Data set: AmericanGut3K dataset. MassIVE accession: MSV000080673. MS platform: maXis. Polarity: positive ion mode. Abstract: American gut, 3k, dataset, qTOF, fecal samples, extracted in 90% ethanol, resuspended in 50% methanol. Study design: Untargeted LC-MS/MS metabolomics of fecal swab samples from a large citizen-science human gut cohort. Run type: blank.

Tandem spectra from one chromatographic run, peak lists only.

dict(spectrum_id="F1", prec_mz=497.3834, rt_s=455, mzs=[90.0684, 121.0167, 131.0919, 135.1181, 137.0098, 140.0569, 171.0107, 210.9531, 225.1012, 243.8877, 269.2470, 271.0296, 278.9594, 283.2677, 287.0360, 435.2615, 445.3170, 454.2845, 463.2114, 463.3648, 475.4016, 478.4577, 478.4819, 489.3153, 494.5637, 495.2814, 495.3371, 495.5760], intensities=[1428, 821, 1000, 1071, 1322, 1250, 1000, 1071, 1036, 857, 857, 964, 893, 964, 893, 2285, 1142, 1071, 928, 857, 2500, 893, 928, 1036, 9999, 928, 2785, 2464])

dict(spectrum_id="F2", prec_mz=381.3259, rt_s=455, mzs=[83.0523, 97.0113, 107.0542, 119.9485, 121.0668, 127.0308, 129.0468, 145.0408, 145.0668, 154.0483, 167.0673, 181.0860, 191.0677, 279.1381, 321.2630, 335.2825, 341.3188, 345.2524, 363.2821, 364.3178, 365.1166, 366.3933, 379.1858, 381.3276], intensities=[579, 467, 561, 1028, 785, 617, 822, 691, 449, 635, 486, 374, 561, 392, 598, 785, 486, 635, 392, 785, 785, 355, 897, 9999])

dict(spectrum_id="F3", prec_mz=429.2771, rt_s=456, mzs=[143.0193, 155.0203, 158.0369, 167.0669, 171.0154, 194.9907, 197.0102, 213.0072, 214.9836, 215.0263, 216.9913, 225.1298, 226.1563, 229.0019, 231.0225, 242.0956, 249.0835, 263.2765, 319.3347, 327.8199, 385.7392, 403.3427, 407.3076, 426.3586, 427.2559, 427.3084], intensities=[2877, 1654, 1223, 1941, 2086, 1295, 1366, 8556, 2158, 2589, 1869, 1726, 2446, 4818, 1869, 2661, 1438, 2517, 1295, 1654, 1582, 1438, 4891, 1941, 2948, 9999])

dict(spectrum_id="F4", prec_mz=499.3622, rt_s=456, mzs=[95.0838, 97.0652, 99.0807, 123.1179, 143.0141, 171.0102, 247.0100, 247.1404, 258.8839, 262.1856, 276.1865, 300.0732, 303.9446, 313.2733, 356.0460, 366.4092, 389.3134, 397.2212, 455.3192, 457.3076, 475.3935, 478.4043, 481.3205, 496.2600, 497.2838, 497.3221, 497.3811, 499.3643], intensities=[339, 289, 402, 377, 352, 427, 427, 465, 289, 490, 465, 377, 339, 314, 301, 377, 339, 540, 503, 377, 465, 465, 389, 402, 301, 465, 5917, 9999])

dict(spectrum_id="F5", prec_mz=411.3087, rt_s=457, mzs=[82.0268, 158.9897, 280.1342, 303.0890, 304.1481, 406.3818, 409.2198, 409.2738, 409.3501, 411.3105], intensities=[377, 769, 348, 406, 276, 232, 842, 305, 653, 9999])

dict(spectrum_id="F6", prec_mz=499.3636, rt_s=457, mzs=[115.0516, 149.1325, 171.0123, 172.0127, 207.0684, 213.0058, 213.0532, 215.0057, 224.1153, 227.1299, 228.9998, 240.8949, 243.1279, 245.2224, 269.2360, 361.8459, 403.0151, 425.2026, 425.3450, 440.2919, 440.3491, 453.3329, 479.3887, 482.3244, 496.7543, 497.2444, 497.3781, 499.3656], intensities=[372, 931, 931, 491, 355, 558, 423, 321, 423, 406, 812, 541, 372, 474, 338, 338, 507, 491, 355, 406, 389, 474, 423, 609, 321, 406, 7563, 9999])

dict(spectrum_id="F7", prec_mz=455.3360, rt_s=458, mzs=[120.0424, 138.9744, 155.0208, 171.0153, 186.1723, 187.0434, 216.0676, 226.1274, 234.1724, 250.0073, 273.1279, 283.2711, 291.0757, 293.2155, 368.1126, 391.3174, 421.2798, 422.3269, 452.3241, 452.5143, 453.2886, 453.3283, 453.6512, 455.3376], intensities=[238, 265, 251, 1269, 265, 278, 397, 331, 212, 291, 648, 265, 384, 331, 265, 225, 238, 291, 503, 291, 595, 767, 291, 9999])

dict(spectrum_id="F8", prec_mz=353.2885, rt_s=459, mzs=[75.0246, 77.0050, 79.0206, 93.0363, 95.0163, 96.9970, 97.1028, 103.0572, 107.0500, 113.0250, 115.0582, 117.0730, 131.0874, 135.0826, 139.0778, 145.1100, 147.0831, 149.1022, 268.9753, 285.0084, 285.2577, 313.2913, 314.2978, 329.2781, 331.2426, 331.3019, 332.3043, 349.3133], intensities=[861, 1546, 485, 497, 1395, 309, 461, 364, 534, 570, 273, 1849, 1625, 279, 315, 267, 576, 364, 370, 297, 273, 2807, 376, 249, 388, 9999, 1765, 1516])

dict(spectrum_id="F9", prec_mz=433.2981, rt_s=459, mzs=[119.0816, 129.0518, 154.0082, 180.9844, 194.9927, 197.0099, 198.0103, 199.0078, 200.9846, 210.9985, 213.0045, 214.9778, 223.0303, 228.9997, 231.0206, 233.0183, 233.9956, 247.0095, 249.0016, 267.0887, 281.1040, 351.2058, 379.1382, 410.2813, 431.2511, 431.2939, 431.3798, 433.2983], intensities=[884, 681, 976, 902, 1786, 2118, 1455, 1252, 755, 718, 2063, 1583, 700, 2927, 1362, 737, 1105, 3757, 1031, 1086, 1418, 589, 608, 626, 773, 1178, 994, 9999])

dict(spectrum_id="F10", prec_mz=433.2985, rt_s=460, mzs=[83.0083, 156.9987, 164.9865, 166.9814, 194.8734, 194.9994, 197.0121, 198.9879, 210.9929, 213.0074, 214.9929, 229.0001, 229.9986, 230.9839, 231.0094, 234.9931, 247.0095, 267.0876, 268.0929, 269.0927, 281.1052, 283.0833, 283.2616, 285.1067, 411.2942, 419.3802, 431.2942, 433.3007], intensities=[668, 596, 843, 523, 509, 538, 2922, 1163, 567, 1961, 828, 1919, 683, 523, 814, 1192, 1483, 756, 1047, 509, 1454, 1017, 959, 509, 509, 654, 1279, 9999])

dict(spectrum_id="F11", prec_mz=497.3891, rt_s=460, mzs=[125.0938, 138.0084, 143.0870, 147.8429, 154.0044, 158.1252, 161.1372, 167.0663, 171.0169, 179.1044, 182.9541, 183.0512, 187.0344, 209.1594, 213.1281, 221.1124, 278.8106, 283.2597, 404.2614, 425.3087, 449.2971, 453.2937, 475.3953, 494.3447, 494.5623, 495.2930, 495.3670, 495.5702], intensities=[1072, 1716, 1287, 1459, 1072, 1631, 1245, 1287, 1072, 1759, 1545, 1030, 1159, 1716, 1202, 2317, 1287, 1159, 1502, 1115, 1373, 1545, 3090, 2359, 9999, 1115, 1459, 8370])

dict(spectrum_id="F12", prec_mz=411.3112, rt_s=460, mzs=[95.0189, 114.1329, 124.1201, 125.0961, 137.0224, 158.9857, 163.1314, 173.0177, 196.9865, 201.0972, 209.1337, 273.1342, 276.1437, 291.0908, 349.1894, 367.1537, 393.2567, 395.2670, 395.3489, 409.2205, 409.3650, 411.3053], intensities=[751, 618, 508, 397, 485, 1302, 729, 419, 485, 508, 464, 640, 485, 530, 419, 706, 353, 574, 530, 442, 596, 9999])

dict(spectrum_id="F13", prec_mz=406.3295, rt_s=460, mzs=[117.0671, 149.1052, 163.1172, 171.0181, 171.9989, 172.9920, 195.1177, 206.1001, 233.2258, 255.2031, 283.2564, 360.3202, 364.0002, 377.3167, 387.2240, 391.2813, 406.3338], intensities=[753, 1096, 856, 1335, 1369, 1096, 1130, 548, 856, 993, 1472, 1815, 822, 788, 685, 993, 9999])

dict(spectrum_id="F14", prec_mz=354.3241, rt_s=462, mzs=[75.0261, 76.0288, 77.0059, 93.0381, 95.0144, 97.1007, 99.0638, 107.0527, 113.0292, 113.0775, 114.0830, 115.0558, 117.0771, 118.0736, 131.0889, 135.0835, 147.0841, 149.0989, 155.1241, 183.1911, 295.2806, 313.2919, 314.2956, 331.3024, 332.3042, 333.3041, 349.3130, 354.3195], intensities=[842, 351, 1084, 529, 647, 302, 458, 583, 372, 248, 237, 297, 906, 302, 1683, 696, 1710, 437, 323, 232, 707, 3340, 992, 9999, 2805, 523, 1387, 6332])

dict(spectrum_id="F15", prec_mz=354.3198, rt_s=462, mzs=[75.0254, 77.0047, 79.0181, 93.0359, 95.0152, 97.1018, 103.0586, 113.0780, 117.0736, 119.0692, 121.0678, 131.0876, 132.0823, 135.0832, 147.0828, 149.0995, 151.0059, 153.1643, 189.1130, 190.1041, 295.2853, 313.2943, 314.2896, 331.3010, 332.3055, 349.3121, 350.3100, 354.3181], intensities=[493, 1328, 377, 753, 2156, 507, 349, 698, 1389, 287, 507, 2239, 287, 267, 1047, 842, 301, 329, 281, 342, 281, 2239, 910, 9999, 1964, 1362, 780, 4721])

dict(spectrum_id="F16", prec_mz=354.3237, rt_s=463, mzs=[75.0251, 77.0057, 79.0198, 83.0851, 85.0473, 85.1012, 89.0416, 93.0370, 95.0160, 99.0627, 107.0526, 117.0722, 131.0874, 135.0820, 145.1066, 147.0842, 149.1028, 251.2723, 295.2954, 313.2927, 314.2996, 321.8260, 329.2873, 331.3017, 332.3052, 333.3026, 349.3137, 350.3188], intensities=[399, 779, 236, 438, 269, 250, 250, 861, 716, 312, 601, 1452, 856, 861, 240, 1140, 481, 308, 260, 2568, 592, 308, 337, 9999, 3088, 760, 1760, 413])

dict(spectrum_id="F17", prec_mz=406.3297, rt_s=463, mzs=[81.0680, 99.1146, 155.0146, 171.0135, 223.1146, 229.0008, 270.9442, 340.3024, 360.3228, 361.3351, 381.1243, 406.3316], intensities=[876, 565, 593, 706, 961, 791, 565, 621, 4519, 537, 763, 9999])

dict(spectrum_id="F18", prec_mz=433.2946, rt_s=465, mzs=[135.0547, 164.9927, 182.9964, 194.9949, 197.0135, 198.9930, 210.9915, 213.0078, 214.0121, 214.9843, 215.0168, 229.0011, 231.0119, 232.9945, 247.0122, 248.0087, 248.9918, 251.0117, 267.0893, 269.1788, 281.1093, 282.1060, 283.0854, 299.0741, 431.2794, 431.3181, 431.3853, 433.2962], intensities=[676, 584, 860, 784, 4653, 2734, 1444, 1813, 507, 3593, 814, 2165, 768, 1797, 3103, 1198, 584, 522, 1167, 522, 1075, 614, 922, 691, 891, 814, 1152, 9999])

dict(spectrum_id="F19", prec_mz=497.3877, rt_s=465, mzs=[89.0598, 102.0691, 171.0139, 172.0123, 210.9911, 217.1371, 229.0031, 229.0280, 233.2222, 247.0091, 292.0709, 375.2408, 389.3111, 404.3583, 425.3452, 437.1759, 440.3506, 453.3319, 475.4037, 477.3915, 481.3502, 494.3011, 494.5645, 495.3345, 495.3580, 495.5676, 495.6057, 497.3849], intensities=[599, 1035, 1581, 654, 681, 490, 681, 790, 654, 817, 545, 735, 954, 518, 709, 627, 872, 518, 572, 627, 599, 681, 9838, 1798, 1689, 3325, 763, 9999])

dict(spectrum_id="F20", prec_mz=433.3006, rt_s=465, mzs=[94.9982, 98.9843, 151.0756, 161.1246, 180.9814, 184.0032, 194.9974, 196.9727, 197.0103, 198.9895, 213.0049, 214.0068, 214.9890, 229.0031, 230.9919, 231.0165, 232.9961, 247.0127, 248.0147, 248.9920, 267.0921, 281.1101, 283.0901, 351.1838, 431.2449, 431.2791, 431.3717, 433.2993], intensities=[386, 915, 518, 356, 457, 376, 1178, 691, 2824, 1250, 1494, 742, 1910, 1666, 833, 366, 813, 2134, 610, 366, 752, 467, 356, 356, 437, 478, 569, 9999])

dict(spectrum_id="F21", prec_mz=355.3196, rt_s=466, mzs=[75.0248, 77.0057, 79.0206, 93.0361, 95.0158, 111.1189, 117.0730, 121.0674, 125.1329, 131.0913, 145.1045, 147.0820, 149.0963, 153.0929, 163.1171, 245.2337, 289.2535, 295.2816, 313.2930, 314.2930, 329.2881, 331.3014, 332.3026, 333.3089, 349.3159, 350.3153, 353.2671, 355.3215], intensities=[858, 760, 614, 732, 1416, 342, 1343, 358, 391, 1338, 281, 626, 264, 252, 269, 236, 240, 354, 3418, 732, 228, 9999, 3015, 269, 2497, 484, 240, 1070])

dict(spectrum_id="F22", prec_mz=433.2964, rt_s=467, mzs=[98.9841, 113.1343, 119.0831, 164.9861, 180.9787, 181.9857, 194.9914, 196.9737, 197.0114, 198.0133, 198.9887, 210.9886, 213.0069, 214.0047, 214.9877, 215.0203, 217.0215, 229.0013, 230.9890, 231.0198, 232.9972, 247.0148, 248.0096, 248.9950, 267.0934, 281.1022, 430.3814, 433.2983], intensities=[1279, 402, 557, 526, 898, 836, 609, 763, 2136, 433, 1135, 1063, 1332, 526, 1135, 836, 485, 1992, 392, 1094, 867, 1578, 454, 640, 547, 629, 526, 9999])

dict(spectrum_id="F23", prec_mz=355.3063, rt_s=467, mzs=[75.0250, 77.0038, 77.0237, 93.0362, 95.0154, 99.0652, 107.0518, 113.0284, 117.0746, 129.0702, 131.0889, 139.0815, 147.0822, 161.0989, 187.1573, 251.2041, 253.2935, 267.2706, 310.3107, 311.2746, 313.2910, 314.2988, 331.3018, 332.2222, 332.3053, 333.3031, 349.3119, 353.2849], intensities=[965, 771, 332, 556, 1551, 595, 878, 420, 1337, 468, 1346, 390, 790, 576, 410, 459, 790, 351, 371, 341, 3659, 1434, 9999, 459, 2195, 1434, 1756, 1307])

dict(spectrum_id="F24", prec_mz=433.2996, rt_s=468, mzs=[98.9796, 135.0772, 153.0042, 171.0145, 178.9995, 182.9981, 194.9947, 196.9730, 197.0095, 198.9914, 210.9927, 213.0058, 214.0117, 214.9882, 216.0002, 216.9996, 229.0035, 231.0045, 232.9949, 247.0081, 281.0894, 281.1113, 283.0797, 349.2063, 415.1975, 431.3000, 431.3637, 433.2991], intensities=[524, 670, 475, 877, 585, 816, 1948, 585, 2082, 2095, 950, 2204, 524, 1377, 475, 451, 2607, 998, 609, 1255, 463, 743, 695, 658, 548, 1169, 706, 9999])

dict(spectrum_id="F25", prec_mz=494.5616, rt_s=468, mzs=[95.0884, 120.0811, 137.0116, 138.0089, 152.9961, 165.0894, 175.1453, 181.0831, 198.9924, 211.0220, 211.0995, 223.1164, 255.2441, 265.9384, 345.1669, 352.1794, 391.3068, 396.4264, 423.3233, 433.3277, 435.3901, 452.8219, 474.4119, 475.3961, 476.3968, 477.4058, 479.3869, 494.5686], intensities=[735, 716, 448, 520, 555, 771, 806, 627, 788, 358, 358, 986, 699, 555, 412, 394, 699, 609, 394, 394, 484, 663, 376, 3064, 1523, 573, 448, 9999])

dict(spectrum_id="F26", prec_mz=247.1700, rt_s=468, mzs=[107.0569, 124.0858, 125.0893, 148.0862, 165.1101, 181.0168, 189.0467, 189.1114, 206.1376, 221.1477, 229.0697, 230.1402, 247.1703], intensities=[451, 9999, 1273, 504, 2334, 583, 796, 1617, 583, 2361, 557, 743, 1008])

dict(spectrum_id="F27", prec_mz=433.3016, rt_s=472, mzs=[98.9857, 179.0057, 180.9807, 183.9954, 194.9949, 196.9712, 197.0110, 198.9899, 199.9870, 210.9965, 213.0088, 214.0071, 214.9883, 215.0194, 217.0075, 229.0026, 230.0005, 231.0186, 232.9942, 247.0122, 248.0136, 248.9951, 267.0879, 281.1010, 283.0873, 351.1853, 430.3651, 433.2979], intensities=[820, 396, 451, 369, 512, 485, 1708, 1045, 396, 519, 1926, 635, 929, 635, 608, 1544, 539, 813, 417, 963, 376, 655, 847, 745, 560, 430, 376, 9999])

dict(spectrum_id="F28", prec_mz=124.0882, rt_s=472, mzs=[83.0618, 116.9688, 124.0865], intensities=[644, 474, 9999])

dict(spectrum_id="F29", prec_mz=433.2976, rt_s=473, mzs=[119.0847, 155.0241, 179.0005, 182.9911, 194.9977, 197.0132, 198.9945, 210.9914, 213.0090, 214.0137, 214.9869, 217.0018, 229.0029, 230.0031, 230.9985, 231.0176, 232.9963, 247.0094, 248.0124, 248.9852, 267.0898, 268.0884, 281.1060, 283.0991, 407.2990, 415.2068, 431.3778, 433.2982], intensities=[546, 298, 409, 332, 2328, 2311, 503, 887, 3554, 657, 631, 1177, 1722, 767, 401, 477, 657, 580, 571, 443, 1474, 435, 349, 614, 307, 435, 605, 9999])

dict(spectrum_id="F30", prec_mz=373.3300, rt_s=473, mzs=[118.0258, 121.0688, 125.1324, 133.0799, 133.1022, 137.1359, 145.1048, 171.0739, 186.1909, 223.1448, 267.2671, 285.0069, 289.0086, 298.1597, 302.9426, 309.2315, 313.2910, 319.3170, 322.3910, 341.2986, 355.0565, 355.3507, 356.0748, 356.3087, 357.0747, 358.2311, 371.2304, 371.3048], intensities=[6305, 4131, 5436, 6742, 9999, 5654, 7174, 6305, 6305, 8261, 8698, 4786, 6087, 4131, 3914, 4349, 4349, 4131, 3696, 6305, 8916, 3696, 4349, 7174, 4349, 4349, 5218, 8047])
